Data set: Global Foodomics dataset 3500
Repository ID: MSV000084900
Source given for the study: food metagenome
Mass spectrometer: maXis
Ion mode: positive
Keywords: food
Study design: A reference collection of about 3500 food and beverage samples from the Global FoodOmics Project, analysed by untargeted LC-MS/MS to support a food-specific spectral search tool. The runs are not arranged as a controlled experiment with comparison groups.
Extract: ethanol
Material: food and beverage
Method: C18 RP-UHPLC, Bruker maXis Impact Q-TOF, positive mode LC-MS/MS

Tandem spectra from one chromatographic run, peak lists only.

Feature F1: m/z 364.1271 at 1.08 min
strong (>30%): 121.099 149.095 167.106 173.056 189.051 205.084 337.125
medium (5-30%): 185.041 336.121 352.114

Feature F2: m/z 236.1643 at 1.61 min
strong (>30%): 236.164
medium (5-30%): 148.111 163.135 176.142 190.159 191.163
weak (<5%): 174.125

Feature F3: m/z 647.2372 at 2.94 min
strong (>30%): 367.137 369.152
medium (5-30%): 156.009 279.090 301.072 302.075 368.141 368.986 370.157 386.998

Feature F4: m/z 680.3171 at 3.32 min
strong (>30%): 350.149 353.157
medium (5-30%): 194.070 354.161
weak (<5%): 266.091 351.151

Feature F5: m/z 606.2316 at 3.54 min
strong (>30%): 287.053 297.125
medium (5-30%): 208.060 212.110 238.070 239.073 278.123 298.113 315.137 381.151

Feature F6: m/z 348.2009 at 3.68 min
strong (>30%): 287.054
medium (5-30%): 95.050 110.975 201.006 219.017 237.025 288.059
weak (<5%): 98.975 325.007 343.011

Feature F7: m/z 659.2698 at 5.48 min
strong (>30%): 347.095 659.269
medium (5-30%): 335.163 348.097
weak (<5%): 336.166

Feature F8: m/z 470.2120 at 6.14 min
strong (>30%): 470.211
medium (5-30%): 107.049 322.159 323.161
weak (<5%): 79.055 103.052 131.050

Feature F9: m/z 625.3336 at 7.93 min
strong (>30%): 622.028
medium (5-30%): 540.005 623.032
weak (<5%): 477.989 558.017

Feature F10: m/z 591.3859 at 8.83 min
strong (>30%): 591.386
medium (5-30%): 588.553
weak (<5%): 123.082 589.554

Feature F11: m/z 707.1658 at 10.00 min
strong (>30%): 707.167

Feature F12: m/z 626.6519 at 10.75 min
strong (>30%): 623.032 624.034
medium (5-30%): 190.900 541.006 559.022 625.036
weak (<5%): 284.815 477.987 478.987 542.009
